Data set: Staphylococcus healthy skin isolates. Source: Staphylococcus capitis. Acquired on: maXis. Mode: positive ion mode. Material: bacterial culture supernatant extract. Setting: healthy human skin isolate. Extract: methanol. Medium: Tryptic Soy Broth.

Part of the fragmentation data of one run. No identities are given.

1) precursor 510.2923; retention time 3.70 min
ms2 <- data.frame(x = c(396.230, 395.230, 283.148, 282.144, 263.139, 245.112, 229.152, 211.142, 183.150, 116.074),
  int = c(24, 100, 22, 94, 20, 42, 31, 30, 16, 44))

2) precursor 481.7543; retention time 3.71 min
ms2 <- data.frame(x = c(368.251, 245.132, 229.159, 227.101, 223.107, 215.133, 169.134, 120.082, 116.071, 110.073),
  int = c(35, 66, 100, 43, 89, 38, 28, 68, 39, 34))

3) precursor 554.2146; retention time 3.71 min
ms2 <- data.frame(x = c(554.212, 407.168, 326.208, 282.111, 246.097, 245.113, 244.129, 230.114, 229.156, 215.139),
  int = c(13, 14, 29, 12, 9, 100, 11, 21, 47, 10))

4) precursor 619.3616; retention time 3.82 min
ms2 <- data.frame(x = c(583.326, 457.258, 344.182, 247.110, 245.119, 229.155, 227.102, 199.145, 171.147, 132.102),
  int = c(41, 65, 77, 30, 44, 100, 38, 38, 33, 39))

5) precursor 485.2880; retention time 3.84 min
ms2 <- data.frame(x = c(397.242, 376.185, 279.113, 251.134, 233.138, 229.152, 215.143, 197.135, 132.100, 104.052),
  int = c(45, 23, 34, 26, 26, 100, 24, 24, 27, 36))

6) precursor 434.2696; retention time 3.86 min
ms2 <- data.frame(x = c(395.265, 342.180, 296.205, 245.131, 217.132, 197.129, 169.135, 132.106, 120.085, 116.071),
  int = c(100, 20, 45, 25, 22, 74, 45, 29, 22, 27))

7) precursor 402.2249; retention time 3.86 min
ms2 <- data.frame(x = c(402.225, 244.136, 243.136, 239.226, 229.150, 227.118, 197.132, 187.109, 171.093, 116.071),
  int = c(37, 26, 100, 10, 19, 12, 22, 9, 9, 33))

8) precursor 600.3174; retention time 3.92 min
ms2 <- data.frame(x = c(600.310, 485.249, 360.193, 275.110, 245.120, 230.114, 229.157, 217.137, 211.148, 116.067),
  int = c(22, 34, 22, 19, 15, 42, 100, 21, 16, 34))

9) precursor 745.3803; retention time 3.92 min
ms2 <- data.frame(x = c(376.196, 360.199, 350.176, 344.182, 338.139, 245.111, 233.126, 230.111, 229.155, 215.132),
  int = c(19, 29, 21, 35, 19, 46, 23, 38, 100, 21))

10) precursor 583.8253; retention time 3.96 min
ms2 <- data.frame(x = c(455.260, 360.194, 345.186, 344.185, 342.181, 241.153, 229.155, 229.125, 227.100, 199.103),
  int = c(19, 28, 20, 100, 19, 26, 39, 20, 14, 24))

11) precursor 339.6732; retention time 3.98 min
ms2 <- data.frame(x = c(326.145, 325.143, 309.088, 283.089, 239.110, 231.130, 214.075, 199.068, 171.029, 116.075),
  int = c(26, 100, 20, 23, 20, 26, 22, 19, 19, 30))

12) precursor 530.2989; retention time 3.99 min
ms2 <- data.frame(x = c(530.299, 326.208, 325.155, 283.109, 255.110, 230.161, 229.154, 229.117, 215.140, 84.084),
  int = c(69, 19, 18, 18, 27, 27, 100, 23, 19, 18))

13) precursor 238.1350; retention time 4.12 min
ms2 <- data.frame(x = c(238.136, 199.093, 197.127, 195.097, 163.079, 123.051, 121.067, 117.085, 106.041, 105.030),
  int = c(100, 3, 4, 6, 49, 3, 7, 8, 4, 9))

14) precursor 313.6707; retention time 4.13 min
ms2 <- data.frame(x = c(301.131, 274.138, 273.135, 273.072, 213.111, 206.056, 183.148, 178.064, 160.052, 116.071),
  int = c(37, 18, 100, 7, 6, 22, 8, 19, 8, 39))

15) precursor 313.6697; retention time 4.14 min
ms2 <- data.frame(x = c(302.135, 301.130, 274.139, 273.134, 211.147, 206.059, 183.151, 178.061, 160.049, 116.072),
  int = c(11, 58, 21, 85, 8, 24, 8, 8, 8, 100))

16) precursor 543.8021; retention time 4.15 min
ms2 <- data.frame(x = c(395.293, 261.159, 233.141, 229.159, 211.144, 207.112, 185.167, 183.152, 136.076, 116.072),
  int = c(12, 15, 17, 36, 13, 47, 13, 23, 13, 100))

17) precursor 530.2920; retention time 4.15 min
ms2 <- data.frame(x = c(528.329, 400.202, 302.150, 285.148, 245.119, 230.122, 229.154, 227.112, 204.080, 199.104),
  int = c(16, 16, 21, 13, 21, 13, 100, 26, 14, 14))

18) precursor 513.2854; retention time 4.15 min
ms2 <- data.frame(x = c(398.165, 358.217, 301.117, 273.122, 255.113, 246.120, 245.116, 229.154, 199.140, 181.103),
  int = c(29, 22, 23, 41, 23, 22, 100, 28, 46, 22))

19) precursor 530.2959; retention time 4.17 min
ms2 <- data.frame(x = c(530.302, 528.369, 479.204, 376.224, 321.941, 270.121, 244.134, 230.155, 229.152, 201.117),
  int = c(89, 22, 33, 26, 22, 22, 25, 52, 100, 22))

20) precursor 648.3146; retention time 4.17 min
ms2 <- data.frame(x = c(361.193, 360.192, 345.676, 244.128, 231.113, 230.165, 230.114, 229.155, 183.146, 116.072),
  int = c(38, 83, 35, 50, 44, 60, 100, 82, 37, 44))

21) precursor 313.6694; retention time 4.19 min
ms2 <- data.frame(x = c(301.127, 284.111, 273.127, 206.057, 201.164, 200.162, 157.100, 155.114, 135.120, 116.071),
  int = c(89, 26, 95, 28, 28, 90, 27, 32, 26, 100))

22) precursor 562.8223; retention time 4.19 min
ms2 <- data.frame(x = c(345.188, 344.184, 245.120, 229.151, 217.129, 215.141, 199.144, 183.146, 171.151, 118.084),
  int = c(61, 100, 65, 67, 24, 29, 26, 40, 28, 31))

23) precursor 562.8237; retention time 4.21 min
ms2 <- data.frame(x = c(540.321, 455.263, 345.184, 344.176, 230.116, 229.150, 217.124, 199.144, 174.065, 171.146),
  int = c(31, 73, 37, 100, 52, 34, 28, 68, 31, 29))

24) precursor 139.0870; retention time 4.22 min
ms2 <- data.frame(x = c(139.088, 121.077, 109.079),
  int = c(100, 14, 16))

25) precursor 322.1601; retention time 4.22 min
ms2 <- data.frame(x = c(322.160, 305.073, 293.079, 291.142, 274.151, 245.114, 218.122, 218.090, 163.134, 162.066),
  int = c(100, 13, 15, 16, 66, 17, 42, 14, 12, 37))

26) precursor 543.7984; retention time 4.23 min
ms2 <- data.frame(x = c(505.246, 350.136, 326.201, 309.225, 261.142, 253.135, 233.134, 229.155, 188.145, 116.073),
  int = c(16, 18, 22, 18, 26, 17, 23, 61, 26, 100))

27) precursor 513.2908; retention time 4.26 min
ms2 <- data.frame(x = c(350.057, 301.194, 273.192, 245.114, 229.158, 215.132, 199.155, 187.112, 171.156, 116.063),
  int = c(24, 33, 46, 100, 56, 25, 27, 23, 23, 25))

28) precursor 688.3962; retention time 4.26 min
ms2 <- data.frame(x = c(441.244, 440.248, 344.185, 336.196, 333.163, 326.209, 249.159, 245.119, 244.130, 229.154),
  int = c(15, 100, 12, 11, 12, 30, 69, 17, 52, 16))

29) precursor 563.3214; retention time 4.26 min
ms2 <- data.frame(x = c(345.187, 344.187, 231.117, 230.111, 229.156, 226.123, 221.092, 199.147, 195.119, 193.100),
  int = c(36, 56, 24, 94, 100, 56, 52, 38, 24, 36))

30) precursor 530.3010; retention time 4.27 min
ms2 <- data.frame(x = c(530.306, 528.300, 527.288, 527.266, 384.218, 273.168, 244.132, 229.156, 229.099, 127.088),
  int = c(40, 16, 18, 24, 17, 17, 21, 100, 16, 16))

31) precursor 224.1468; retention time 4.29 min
ms2 <- data.frame(x = c(219.132, 201.111, 200.975, 178.122, 169.106),
  int = c(95, 56, 39, 89, 100))

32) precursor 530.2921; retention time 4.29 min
ms2 <- data.frame(x = c(530.297, 314.222, 265.159, 243.104, 229.158, 217.147, 166.089, 155.088, 150.054, 131.071),
  int = c(72, 16, 34, 16, 100, 21, 51, 22, 16, 16))

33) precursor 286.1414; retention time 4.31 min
ms2 <- data.frame(x = c(286.144, 251.156, 244.142, 241.095, 239.021, 221.010, 214.099, 198.199, 186.108, 120.087),
  int = c(100, 15, 12, 17, 11, 19, 12, 12, 12, 21))

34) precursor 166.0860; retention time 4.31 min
ms2 <- data.frame(x = c(166.089, 125.974, 120.079, 96.082),
  int = c(100, 7, 26, 10))

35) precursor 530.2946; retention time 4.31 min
ms2 <- data.frame(x = c(530.299, 376.224, 354.150, 344.182, 311.127, 262.102, 230.161, 229.155, 227.175, 209.080),
  int = c(97, 37, 26, 30, 27, 27, 29, 100, 23, 25))

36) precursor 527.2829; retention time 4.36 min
ms2 <- data.frame(x = c(527.283, 326.181, 299.140, 271.148, 229.155, 215.138, 211.111, 201.047, 200.072, 199.991),
  int = c(10, 11, 100, 37, 63, 15, 10, 10, 50, 10))

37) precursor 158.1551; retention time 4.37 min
ms2 <- data.frame(x = c(158.156, 141.084, 114.089, 102.093),
  int = c(100, 3, 4, 9))

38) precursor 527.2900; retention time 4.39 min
ms2 <- data.frame(x = c(288.035, 284.136, 281.159, 273.138, 255.117, 229.157, 229.125, 183.083, 148.064, 116.069),
  int = c(28, 28, 30, 73, 32, 100, 34, 26, 33, 28))

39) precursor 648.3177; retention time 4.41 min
ms2 <- data.frame(x = c(648.312, 582.207, 552.267, 365.279, 341.137, 325.117, 259.130, 245.134, 244.130, 211.137),
  int = c(100, 9, 9, 9, 10, 13, 10, 11, 11, 9))

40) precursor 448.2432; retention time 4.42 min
ms2 <- data.frame(x = c(448.243, 349.182, 264.138, 245.109, 235.142, 229.156, 217.100, 207.116, 188.080, 116.073),
  int = c(100, 31, 28, 24, 55, 57, 25, 29, 23, 49))

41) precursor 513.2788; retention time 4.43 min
ms2 <- data.frame(x = c(497.288, 455.268, 449.258, 323.174, 245.111, 242.145, 229.157, 199.146, 147.082, 116.074),
  int = c(14, 16, 14, 13, 100, 14, 37, 15, 20, 40))

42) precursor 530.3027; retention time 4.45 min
ms2 <- data.frame(x = c(530.305, 527.217, 411.211, 340.263, 269.056, 244.013, 230.157, 229.159, 177.112, 111.087),
  int = c(91, 29, 20, 20, 18, 21, 34, 100, 23, 20))

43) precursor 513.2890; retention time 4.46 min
ms2 <- data.frame(x = c(486.274, 400.126, 385.241, 298.162, 268.184, 246.110, 245.112, 244.142, 229.145, 116.070),
  int = c(13, 12, 13, 12, 14, 15, 100, 15, 15, 16))

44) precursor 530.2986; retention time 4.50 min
ms2 <- data.frame(x = c(530.296, 376.239, 356.096, 286.184, 283.113, 255.103, 229.158, 184.087, 164.115, 142.082),
  int = c(78, 22, 16, 20, 17, 18, 100, 17, 20, 17))

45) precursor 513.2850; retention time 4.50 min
ms2 <- data.frame(x = c(488.263, 472.272, 298.094, 295.169, 245.115, 217.134, 215.145, 213.127, 195.112, 173.119),
  int = c(19, 17, 33, 16, 100, 16, 28, 36, 18, 18))

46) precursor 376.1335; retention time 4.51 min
ms2 <- data.frame(x = c(331.086, 330.123, 313.115, 261.207, 245.132, 213.065, 195.058, 185.072, 167.064, 147.073),
  int = c(24, 100, 23, 21, 22, 27, 29, 60, 22, 24))

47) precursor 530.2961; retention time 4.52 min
ms2 <- data.frame(x = c(394.229, 332.120, 302.151, 233.166, 229.154, 229.113, 217.135, 196.116, 183.145, 116.069),
  int = c(22, 26, 23, 21, 100, 22, 21, 27, 40, 33))

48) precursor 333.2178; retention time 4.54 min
ms2 <- data.frame(x = c(289.166, 257.040, 239.172, 239.145, 220.137, 220.109, 219.123, 201.126, 188.144, 174.138),
  int = c(25, 32, 32, 25, 100, 27, 29, 25, 26, 26))

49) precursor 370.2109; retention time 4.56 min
ms2 <- data.frame(x = c(301.135, 274.139, 273.136, 230.160, 229.153, 206.054, 188.046, 183.146, 178.060, 86.097),
  int = c(31, 40, 64, 14, 100, 34, 36, 17, 13, 18))

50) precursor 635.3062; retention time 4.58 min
ms2 <- data.frame(x = c(635.307, 521.266, 521.231, 520.245, 492.239, 377.193, 376.188, 358.193, 357.176, 244.141),
  int = c(39, 26, 20, 61, 17, 18, 16, 25, 100, 17))

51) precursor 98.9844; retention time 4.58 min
ms2 <- data.frame(x = c(98.983),
  int = c(100))

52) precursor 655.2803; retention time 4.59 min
ms2 <- data.frame(x = c(655.277, 596.266, 538.252, 523.237, 440.258, 326.210, 245.107, 244.133, 229.153, 132.103),
  int = c(100, 28, 9, 17, 10, 10, 9, 32, 16, 10))

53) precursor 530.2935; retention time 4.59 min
ms2 <- data.frame(x = c(530.299, 383.240, 326.207, 302.154, 283.175, 271.140, 230.161, 229.156, 155.088, 86.097),
  int = c(48, 21, 27, 22, 22, 23, 24, 100, 23, 20))

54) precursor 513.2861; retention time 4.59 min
ms2 <- data.frame(x = c(344.135, 318.168, 296.091, 249.147, 245.111, 229.156, 209.103, 195.121, 172.131, 116.073),
  int = c(29, 29, 28, 22, 100, 62, 24, 25, 26, 23))

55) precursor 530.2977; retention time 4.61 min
ms2 <- data.frame(x = c(530.301, 434.192, 275.155, 275.112, 247.142, 234.961, 229.158, 225.140, 182.066, 116.075),
  int = c(81, 20, 18, 16, 20, 16, 100, 16, 18, 20))

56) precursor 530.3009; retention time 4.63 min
ms2 <- data.frame(x = c(392.169, 374.992, 295.199, 249.094, 230.116, 229.159, 212.065, 183.162, 124.070, 110.074),
  int = c(13, 17, 14, 12, 20, 100, 14, 11, 13, 12))

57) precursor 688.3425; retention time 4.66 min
ms2 <- data.frame(x = c(688.352, 573.291, 363.148, 335.148, 326.210, 326.176, 268.067, 229.156, 211.146, 183.150),
  int = c(24, 33, 30, 60, 100, 26, 22, 32, 58, 24))

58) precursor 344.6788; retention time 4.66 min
ms2 <- data.frame(x = c(335.143, 279.096, 257.148, 241.229, 241.079, 240.082, 240.060, 222.067, 184.136, 116.069),
  int = c(100, 25, 24, 26, 48, 85, 46, 69, 28, 71))

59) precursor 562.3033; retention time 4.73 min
ms2 <- data.frame(x = c(393.221, 344.183, 342.180, 295.169, 263.130, 245.121, 227.111, 198.114, 171.154, 120.082),
  int = c(35, 100, 52, 84, 49, 35, 34, 48, 36, 36))

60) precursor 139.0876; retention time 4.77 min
ms2 <- data.frame(x = c(139.089, 122.079, 121.075, 109.080, 97.078),
  int = c(100, 2, 18, 4, 4))
